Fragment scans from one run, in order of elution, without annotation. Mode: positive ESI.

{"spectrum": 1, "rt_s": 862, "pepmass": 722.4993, "mass": [184.072, 439.205, 495.264, 551.331, 663.458, 664.468, 685.435, 686.437], "y": [5, 6, 8, 6, 13, 6, 100, 39]}

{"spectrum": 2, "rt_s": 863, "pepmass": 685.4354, "mass": [685.280, 685.436], "y": [1, 100]}

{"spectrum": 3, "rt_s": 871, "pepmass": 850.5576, "mass": [86.095, 93.074, 146.981, 147.985, 164.996, 184.073, 205.004, 230.931, 467.256, 568.502, 574.495, 577.515, 578.521, 599.502, 600.513, 618.052, 671.512, 685.434, 709.222, 723.492, 724.498, 778.536, 779.549, 782.571, 783.568, 784.568, 785.565, 787.444, 808.000, 809.034, 809.364, 846.526, 847.640, 848.539, 848.649, 850.550], "y": [12, 5, 75, 11, 5, 24, 6, 5, 10, 6, 5, 9, 6, 26, 6, 5, 5, 9, 5, 30, 13, 13, 8, 100, 48, 14, 7, 5, 33, 5, 5, 6, 7, 6, 12, 26]}

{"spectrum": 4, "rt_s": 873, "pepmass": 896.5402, "mass": [81.071, 86.097, 131.084, 146.981, 184.050, 184.074, 551.483, 595.470, 599.506, 623.501, 624.507, 645.482, 646.491, 647.488, 648.572, 649.512, 652.533, 699.481, 757.563, 760.588, 769.485, 770.485, 773.508, 774.580, 782.559, 783.561, 828.553, 829.553, 830.552, 832.586, 833.602, 836.508, 892.579, 894.604, 896.532], "y": [4, 12, 5, 51, 5, 31, 7, 6, 7, 16, 8, 46, 25, 9, 6, 8, 5, 5, 6, 5, 23, 9, 5, 5, 13, 6, 100, 38, 10, 20, 4, 4, 5, 6, 29]}

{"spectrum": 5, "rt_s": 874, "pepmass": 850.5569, "mass": [86.095, 146.981, 184.073, 577.522, 578.524, 596.470, 599.503, 600.506, 601.512, 671.504, 723.491, 724.482, 778.540, 779.537, 781.552, 782.569, 783.572, 784.574, 807.998, 846.544, 846.640, 847.515, 847.649, 848.551, 848.651, 850.551], "y": [18, 54, 61, 12, 5, 5, 27, 7, 4, 9, 16, 8, 14, 8, 5, 100, 42, 14, 12, 4, 6, 5, 5, 4, 6, 44]}

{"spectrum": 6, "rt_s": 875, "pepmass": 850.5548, "mass": [86.096, 146.982, 184.073, 467.255, 577.519, 595.469, 599.502, 600.501, 723.494, 724.498, 778.540, 779.544, 782.566, 783.573, 784.574, 808.009, 828.566, 846.518, 850.558], "y": [8, 64, 19, 4, 23, 8, 29, 12, 24, 6, 11, 14, 100, 44, 14, 5, 4, 4, 36]}

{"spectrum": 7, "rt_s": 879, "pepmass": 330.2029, "mass": [124.069, 124.087, 125.090, 148.086, 149.087, 165.116, 166.093, 175.994, 189.115, 207.124, 208.118, 212.881, 218.862, 219.198, 220.050, 230.141, 240.239, 249.858, 250.862, 254.091, 258.864, 263.890, 264.896, 286.886, 290.180, 306.922, 309.881, 313.910, 314.166, 328.215], "y": [5, 22, 9, 14, 4, 51, 7, 6, 4, 100, 15, 8, 6, 4, 6, 21, 6, 4, 5, 6, 4, 6, 4, 10, 4, 5, 4, 5, 6, 6]}

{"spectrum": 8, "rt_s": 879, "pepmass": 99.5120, "mass": [79.000, 79.998, 88.004, 89.001, 97.009, 98.006], "y": [19, 6, 79, 10, 100, 13]}

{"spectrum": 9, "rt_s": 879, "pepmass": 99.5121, "mass": [78.998, 83.997, 88.004, 89.002, 97.009, 98.006], "y": [13, 5, 67, 11, 100, 26]}

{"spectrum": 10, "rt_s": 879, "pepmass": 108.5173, "mass": [78.013, 83.994, 88.004, 89.008, 97.008, 98.011, 106.014], "y": [19, 19, 84, 29, 100, 93, 21]}

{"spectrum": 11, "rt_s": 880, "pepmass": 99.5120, "mass": [78.999, 79.997, 88.004, 89.002, 97.009, 98.007], "y": [15, 5, 71, 12, 100, 21]}

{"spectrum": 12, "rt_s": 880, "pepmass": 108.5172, "mass": [75.947, 78.999, 88.004, 89.006, 93.955, 96.010, 97.009, 98.013, 100.012, 106.015], "y": [10, 10, 62, 11, 8, 10, 59, 100, 8, 59]}

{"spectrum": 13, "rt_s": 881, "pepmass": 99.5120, "mass": [78.998, 79.996, 88.004, 89.003, 97.009, 98.006], "y": [16, 5, 74, 10, 100, 21]}

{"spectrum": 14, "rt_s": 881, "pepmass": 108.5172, "mass": [74.994, 75.945, 78.000, 84.002, 85.005, 88.004, 89.008, 89.868, 97.010, 98.012, 98.067, 100.002, 106.015], "y": [28, 22, 22, 26, 19, 47, 28, 15, 55, 100, 8, 28, 33]}

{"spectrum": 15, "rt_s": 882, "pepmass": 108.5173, "mass": [78.996, 87.003, 88.004, 89.013, 91.939, 96.036, 97.009, 98.013, 101.012, 105.037, 106.016, 107.016], "y": [11, 16, 59, 26, 11, 10, 71, 100, 14, 18, 46, 35]}

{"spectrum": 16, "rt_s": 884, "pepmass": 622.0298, "mass": [125.990, 168.972, 188.038, 188.874, 205.013, 227.933, 242.924, 250.902, 254.931, 267.941, 272.878, 287.948, 289.940, 290.922, 351.960, 354.932, 357.229, 365.735, 373.965, 387.791, 417.254, 478.005, 503.761, 532.721, 533.741, 539.661, 540.007, 541.014, 550.711, 557.976, 560.193, 566.355, 583.783, 592.729, 605.720, 622.026], "y": [3, 3, 3, 3, 3, 6, 3, 3, 3, 5, 3, 3, 11, 3, 3, 3, 3, 3, 4, 3, 3, 6, 3, 3, 3, 3, 11, 3, 3, 3, 3, 3, 3, 3, 3, 100]}

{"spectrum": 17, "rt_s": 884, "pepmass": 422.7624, "mass": [84.959, 86.096, 124.999, 136.932, 162.940, 163.018, 180.954, 184.071, 216.946, 240.032, 307.204, 313.204, 321.212, 331.212, 332.217, 337.209, 339.217, 340.228, 341.222, 343.199, 345.206, 357.227, 361.207, 362.770, 367.195, 368.198, 380.774, 384.266, 385.201, 399.774, 400.271, 406.315, 408.771, 416.805, 419.258, 422.764], "y": [8, 21, 16, 6, 7, 6, 6, 20, 6, 6, 6, 11, 24, 9, 8, 7, 13, 9, 6, 13, 11, 22, 11, 7, 100, 22, 6, 7, 7, 27, 7, 6, 16, 6, 7, 27]}

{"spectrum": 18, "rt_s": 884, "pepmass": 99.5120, "mass": [78.997, 79.016, 79.995, 87.003, 88.004, 88.022, 89.007, 93.004, 96.010, 97.009, 97.030, 98.005], "y": [9, 8, 14, 17, 68, 24, 5, 7, 11, 100, 31, 18]}

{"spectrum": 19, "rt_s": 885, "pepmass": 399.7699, "mass": [86.094, 108.045, 136.927, 153.024, 163.017, 184.071, 184.091, 185.048, 279.169, 295.196, 309.972, 313.205, 317.176, 317.974, 318.185, 320.208, 321.211, 331.215, 331.883, 335.190, 336.832, 337.210, 339.222, 340.222, 340.877, 343.211, 347.813, 352.907, 357.230, 358.234, 363.212, 380.116, 380.272, 381.250, 390.289, 397.766], "y": [9, 6, 6, 13, 12, 15, 8, 6, 6, 6, 6, 18, 11, 6, 9, 6, 38, 23, 9, 21, 6, 7, 100, 39, 6, 7, 6, 8, 28, 12, 6, 8, 16, 6, 8, 9]}

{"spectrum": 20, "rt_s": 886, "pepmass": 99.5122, "mass": [78.999, 82.997, 85.020, 87.004, 88.004, 88.023, 89.001, 94.027, 96.010, 97.009, 98.006], "y": [17, 5, 5, 25, 61, 28, 7, 5, 26, 100, 19]}

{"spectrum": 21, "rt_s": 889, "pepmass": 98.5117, "mass": [76.019, 77.998, 79.000, 87.004, 87.030, 88.004, 89.000, 90.010, 90.947, 96.010, 96.033, 96.050, 97.010], "y": [15, 23, 9, 100, 13, 34, 12, 16, 15, 89, 30, 12, 43]}

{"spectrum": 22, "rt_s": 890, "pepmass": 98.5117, "mass": [78.001, 85.022, 86.007, 87.004, 87.032, 88.004, 89.001, 94.027, 96.008, 96.032, 97.009], "y": [38, 13, 14, 100, 16, 47, 9, 12, 81, 32, 25]}

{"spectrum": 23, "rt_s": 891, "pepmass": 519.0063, "mass": [135.980, 154.997, 158.927, 162.013, 167.941, 206.887, 229.922, 239.992, 248.912, 251.939, 265.061, 279.969, 319.934, 339.202, 342.058, 352.915, 365.781, 386.980, 395.482, 424.029, 426.195, 448.351, 450.440, 451.484, 453.933, 462.319, 480.478, 485.269, 489.816, 491.296, 498.495, 498.994, 507.505, 507.986, 516.526, 516.544], "y": [21, 16, 20, 15, 16, 13, 18, 18, 14, 16, 13, 16, 18, 14, 13, 19, 20, 17, 18, 17, 14, 15, 15, 13, 13, 13, 26, 15, 15, 20, 100, 16, 99, 32, 13, 13]}

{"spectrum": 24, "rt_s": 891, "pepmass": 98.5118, "mass": [77.998, 78.999, 85.021, 87.004, 87.028, 88.004, 90.868, 90.946, 91.961, 94.028, 96.009, 96.035, 97.007], "y": [12, 5, 6, 100, 5, 16, 4, 5, 5, 7, 82, 4, 10]}

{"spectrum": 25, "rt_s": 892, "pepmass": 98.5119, "mass": [77.998, 78.997, 82.996, 86.007, 87.003, 88.021, 94.030, 96.008], "y": [15, 7, 9, 6, 100, 5, 4, 26]}

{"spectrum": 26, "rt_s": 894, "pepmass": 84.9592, "mass": [84.958], "y": [100]}

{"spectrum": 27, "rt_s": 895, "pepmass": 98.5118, "mass": [77.997, 87.004, 88.004, 96.010], "y": [13, 100, 6, 64]}

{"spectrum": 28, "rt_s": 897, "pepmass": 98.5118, "mass": [77.999, 87.004, 96.009], "y": [15, 100, 77]}

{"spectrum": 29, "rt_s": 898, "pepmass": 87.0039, "mass": [77.002, 77.998, 80.941, 82.997, 84.959, 85.087, 87.004], "y": [3, 34, 3, 3, 13, 3, 100]}

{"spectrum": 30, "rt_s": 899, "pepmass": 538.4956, "mass": [151.936, 160.966, 202.897, 233.802, 239.079, 255.027, 316.796, 334.793, 336.804, 363.750, 369.728, 375.776, 411.157, 413.297, 422.816, 424.478, 438.792, 457.300, 457.350, 480.480, 483.217, 498.501, 499.509, 500.997, 504.255, 507.525, 509.996, 510.501, 510.697, 514.694, 519.010, 522.042, 526.989, 528.012, 536.501, 538.499], "y": [22, 15, 19, 16, 21, 18, 17, 17, 15, 31, 23, 19, 26, 16, 19, 23, 19, 16, 20, 16, 19, 33, 25, 63, 16, 18, 100, 39, 20, 16, 43, 18, 45, 20, 19, 32]}

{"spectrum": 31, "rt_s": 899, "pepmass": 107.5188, "mass": [77.001, 77.998, 79.943, 81.937, 82.998, 86.006, 87.004, 88.005, 88.933, 90.947, 95.011, 96.009, 99.949], "y": [8, 23, 5, 21, 9, 19, 100, 6, 9, 11, 17, 35, 22]}

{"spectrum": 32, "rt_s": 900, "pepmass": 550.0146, "mass": [115.957, 133.971, 508.979, 517.987, 519.009, 525.992, 526.497, 526.992, 527.493, 527.992, 529.496, 529.997, 537.506, 538.501, 539.000, 539.502], "y": [13, 12, 4, 9, 5, 11, 6, 80, 15, 14, 7, 4, 6, 100, 34, 15]}

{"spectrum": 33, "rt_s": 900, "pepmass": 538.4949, "mass": [84.961, 172.870, 201.832, 218.896, 248.998, 262.896, 290.789, 318.797, 387.297, 392.433, 392.785, 398.809, 424.466, 453.784, 459.427, 463.816, 475.100, 478.812, 483.765, 492.793, 493.757, 498.495, 500.996, 503.740, 507.986, 509.127, 509.470, 510.000, 510.408, 510.664, 519.004, 519.558, 526.998, 528.008, 529.493, 538.497], "y": [11, 10, 11, 13, 12, 12, 13, 19, 10, 13, 11, 10, 13, 12, 12, 10, 23, 11, 11, 12, 12, 14, 34, 11, 15, 11, 10, 100, 13, 15, 63, 11, 21, 13, 11, 11]}

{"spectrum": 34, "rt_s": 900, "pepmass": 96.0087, "mass": [77.998, 81.938, 86.006, 87.004, 96.009], "y": [24, 8, 9, 100, 22]}

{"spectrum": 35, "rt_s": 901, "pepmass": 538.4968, "mass": [170.979, 184.952, 203.038, 219.940, 250.898, 254.889, 321.929, 325.307, 335.174, 371.100, 389.070, 404.484, 410.240, 432.748, 454.970, 457.090, 457.771, 460.462, 460.751, 466.725, 471.769, 489.804, 494.209, 497.808, 498.126, 498.506, 499.000, 499.249, 501.001, 507.494, 509.996, 512.916, 517.983, 518.942, 519.000, 526.986], "y": [11, 17, 18, 16, 12, 11, 13, 15, 14, 17, 11, 12, 15, 12, 15, 13, 14, 12, 11, 12, 29, 22, 12, 12, 31, 12, 11, 13, 32, 22, 100, 12, 12, 13, 31, 15]}

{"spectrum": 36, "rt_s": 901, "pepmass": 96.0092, "mass": [77.001, 78.000, 81.936, 82.996, 87.004, 96.009], "y": [4, 11, 7, 7, 100, 42]}

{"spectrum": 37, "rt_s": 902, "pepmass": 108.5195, "mass": [78.000, 81.939, 86.008, 87.006, 88.933, 90.952, 96.012, 97.933, 99.015, 99.950], "y": [24, 10, 6, 100, 5, 4, 41, 6, 15, 10]}

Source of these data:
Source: Homo sapiens
Instrument: maXis 4G
Preparation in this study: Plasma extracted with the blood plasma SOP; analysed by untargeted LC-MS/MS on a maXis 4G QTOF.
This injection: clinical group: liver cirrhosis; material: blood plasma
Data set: Nobel twin study blood plasma
Repository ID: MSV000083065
